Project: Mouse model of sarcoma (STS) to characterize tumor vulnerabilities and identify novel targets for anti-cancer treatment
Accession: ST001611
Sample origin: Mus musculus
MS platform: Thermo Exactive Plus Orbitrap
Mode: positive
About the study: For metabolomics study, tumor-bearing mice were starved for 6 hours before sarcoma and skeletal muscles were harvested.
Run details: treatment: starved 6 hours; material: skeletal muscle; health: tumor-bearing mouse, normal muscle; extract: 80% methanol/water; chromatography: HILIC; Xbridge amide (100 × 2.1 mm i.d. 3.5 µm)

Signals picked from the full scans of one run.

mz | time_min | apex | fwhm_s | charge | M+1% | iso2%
137.040 | 3.87 | 6.1e4 | 10 | - | - | -
151.062 | 3.87 | 5.2e4 | 18 | - | - | -
86.951 | 3.87 | 4.9e4 | 8 | - | - | -
212.103 | 3.87 | 4.8e4 | 14 | - | - | -
84.172 | 3.87 | 4.5e4 | 10 | - | - | -
146.981 | 3.87 | 4.5e4 | 6 | - | - | -
260.928 | 3.87 | 3.2e4 | 17 | - | - | -
175.108 | 3.87 | 2.7e4 | 27 | - | - | -
140.068 | 3.87 | 2.7e4 | 41 | - | - | -
114.893 | 3.87 | 2.4e4 | 17 | - | - | -
244.954 | 3.87 | 2.3e4 | 19 | - | - | -
151.097 | 3.87 | 2.3e4 | 108 | - | - | -
166.098 | 3.87 | 2.1e4 | 51 | - | - | -
215.126 | 3.87 | 2.1e4 | 37 | - | - | -
78.174 | 3.89 | 3.0e5 | 5 | - | - | -
719.570 | 3.89 | 2.1e5 | 19 | 1 | 42 | 15
84.061 | 3.89 | 1.4e5 | 8 | - | - | -
772.528 | 3.89 | 1.1e5 | 29 | 1 | 52 | -
79.021 | 3.89 | 1.1e5 | 71 | - | - | -
154.098 | 3.89 | 1.0e5 | 23 | - | - | -
540.029 | 3.89 | 5.0e4 | 26 | 1 | 43 | -
405.524 | 3.89 | 4.4e4 | 22 | - | - | -
81.170 | 3.89 | 3.2e4 | 21 | - | - | -
87.063 | 3.89 | 2.8e4 | 7 | - | - | -
540.698 | 3.89 | 2.6e4 | 34 | 3 | 83 | -
137.038 | 3.89 | 2.1e4 | 16 | - | - | -
89.079 | 3.91 | 2.6e4 | 229 | - | - | -
405.775 | 3.91 | 2.4e4 | 33 | - | - | -
119.035 | 3.91 | 2.3e4 | 14 | - | - | -
756.609 | 3.91 | 2.1e4 | 29 | - | - | -
89.618 | 3.93 | 3.0e5 | 14 | - | - | -
184.065 | 3.93 | 3.9e4 | 26 | - | - | -
113.035 | 3.95 | 1.5e5 | 5 | - | - | -
774.534 | 3.95 | 2.1e4 | 26 | - | - | -
78.174 | 3.97 | 3.6e5 | 5 | - | - | -
818.569 | 3.97 | 1.8e5 | 25 | 1 | 47 | -
138.043 | 3.97 | 1.7e5 | 12 | - | - | -
84.061 | 3.97 | 1.6e5 | 16 | - | - | -
78.286 | 3.97 | 1.3e5 | 17 | - | - | -
288.290 | 3.97 | 1.3e5 | 11 | 1 | 18 | -
78.173 | 3.97 | 9.5e4 | 5 | - | - | -
159.028 | 3.97 | 6.4e4 | 18 | - | - | -
84.172 | 3.97 | 5.5e4 | 21 | - | - | -
816.590 | 3.97 | 4.6e4 | 31 | - | - | -
316.321 | 3.97 | 3.6e4 | 9 | - | - | -
189.124 | 3.97 | 3.5e4 | 34 | - | - | -
814.575 | 3.97 | 3.3e4 | 30 | 1 | 50 | -
137.053 | 3.97 | 3.0e4 | 14 | - | - | -
89.841 | 3.97 | 2.9e4 | 21 | - | - | -
714.509 | 3.97 | 2.2e4 | 31 | - | - | -
137.051 | 4.00 | 6.6e4 | 12 | - | - | -
274.274 | 4.00 | 6.5e4 | 17 | - | - | -
235.175 | 4.00 | 4.6e4 | 11 | 2 | 33 | -
117.066 | 4.00 | 2.8e4 | 17 | - | - | -
137.041 | 4.02 | 7.5e4 | 17 | - | - | -
469.343 | 4.02 | 4.0e4 | 11 | - | - | -
419.775 | 4.02 | 3.7e4 | 8 | 2 | 56 | -
703.626 | 4.02 | 3.4e4 | 22 | - | - | -
78.174 | 4.04 | 2.9e5 | 11 | - | - | -
111.092 | 4.04 | 2.9e5 | 31 | - | - | -
250.105 | 4.04 | 9.6e4 | 11 | - | - | -
725.558 | 4.04 | 6.1e4 | 25 | 1 | 41 | -
404.306 | 4.06 | 5.5e4 | 8 | - | - | -
114.062 | 4.08 | 1.8e5 | 16 | - | - | -
86.951 | 4.08 | 1.5e5 | 12 | - | - | -
869.614 | 4.08 | 6.5e4 | 18 | - | - | -
274.201 | 4.08 | 3.2e4 | 17 | - | - | -
86.950 | 4.08 | 2.9e4 | 11 | - | - | -
768.554 | 4.11 | 2.9e5 | 32 | 1 | 41 | -
113.035 | 4.11 | 2.8e5 | 14 | 1 | 4 | -
114.070 | 4.11 | 1.5e5 | 25 | - | - | -
298.274 | 4.11 | 1.1e5 | 9 | 1 | 22 | -
895.630 | 4.11 | 5.8e4 | 22 | - | - | -
882.602 | 4.11 | 2.6e4 | 25 | - | - | -
893.611 | 4.11 | 2.1e4 | 14 | - | - | -
114.091 | 4.13 | 2.4e5 | 8 | - | - | -
840.551 | 4.13 | 6.1e4 | 36 | 1 | 64 | -
226.082 | 4.13 | 5.5e4 | 22 | - | - | -
114.074 | 4.13 | 5.5e4 | 12 | - | - | -
186.996 | 4.13 | 5.3e4 | 26 | - | - | -
280.264 | 4.13 | 4.9e4 | 11 | - | - | -
413.349 | 4.13 | 4.2e4 | 11 | - | - | -
96.922 | 4.13 | 4.1e4 | 36 | - | - | -
80.948 | 4.13 | 3.4e4 | 18 | - | - | -
707.592 | 4.13 | 2.4e4 | 33 | - | - | -
120.966 | 4.13 | 2.2e4 | 41 | - | - | -
388.925 | 4.13 | 2.1e4 | 14 | - | - | -
159.077 | 4.13 | 2.1e4 | 13 | - | - | -
111.092 | 4.15 | 3.1e5 | 9 | - | - | -
199.181 | 4.15 | 2.9e5 | 210 | - | - | -
115.063 | 4.15 | 2.9e5 | 14 | 1 | 5 | -
193.131 | 4.15 | 1.9e5 | 30 | - | - | -
114.061 | 4.15 | 7.2e4 | 18 | - | - | -
237.137 | 4.15 | 5.1e4 | 12 | - | - | -
501.287 | 4.15 | 4.3e4 | 20 | 1 | 36 | -
114.081 | 4.15 | 4.0e4 | 12 | - | - | -
114.053 | 4.15 | 3.9e4 | 20 | - | - | -
245.077 | 4.15 | 3.5e4 | 18 | - | - | -
435.167 | 4.15 | 3.3e4 | 8 | - | - | -
158.097 | 4.15 | 2.6e4 | 59 | - | - | -
